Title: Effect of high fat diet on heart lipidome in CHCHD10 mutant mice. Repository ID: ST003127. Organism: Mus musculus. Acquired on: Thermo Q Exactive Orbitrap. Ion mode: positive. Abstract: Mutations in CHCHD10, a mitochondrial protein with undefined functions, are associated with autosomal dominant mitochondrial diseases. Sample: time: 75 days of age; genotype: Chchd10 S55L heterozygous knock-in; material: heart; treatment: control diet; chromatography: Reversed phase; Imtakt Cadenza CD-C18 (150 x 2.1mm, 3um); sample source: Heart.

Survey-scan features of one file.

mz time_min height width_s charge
786.6004 0.09 5.8e5 8 1
788.6146 0.09 3.3e5 8 1
836.5436 0.09 2.7e5 8 1
630.0705 1.79 4.4e5 6 -
689.0644 1.79 2.7e5 6 -
667.0823 1.81 1.1e6 7 1
608.0878 1.81 6.8e5 8 -
610.0915 1.81 6.1e5 11 -
688.1554 1.81 2.8e5 8 -
560.0784 1.83 1.3e6 7 1
786.1628 1.83 1.1e6 8 1
689.2095 1.83 4.9e5 7 -
730.1655 1.83 2.7e5 7 -
542.0672 1.83 2.5e5 5 -
305.0466 1.85 2.1e6 6 -
487.1156 1.85 1.5e6 6 1
343.2335 1.85 1.2e6 5 -
807.4348 1.85 1.0e6 5 1
276.1913 1.85 9.5e5 5 -
664.1152 1.85 8.2e5 6 1
684.2545 1.85 4.4e5 6 -
380.1116 1.85 3.5e5 8 -
340.2224 1.85 3.5e5 5 -
338.0298 1.85 3.4e5 5 -
399.1438 1.87 3.6e6 3 -
432.2209 1.87 1.5e6 3 -
301.1517 1.87 1.2e6 6 -
369.2490 1.87 1.1e6 7 1
364.0643 1.87 7.1e5 7 -
522.2017 1.87 6.4e5 6 -
527.1574 1.87 5.8e5 8 -
310.0862 1.87 3.9e5 9 -
351.1575 1.87 3.2e5 7 -
538.1281 1.87 2.6e5 7 -
484.2762 1.87 2.5e5 3 -
269.0391 1.87 2.4e5 8 -
553.1680 1.89 2.2e6 5 -
262.1280 1.89 2.0e6 13 -
284.1365 1.89 1.7e6 5 -
537.1940 1.89 1.5e6 5 -
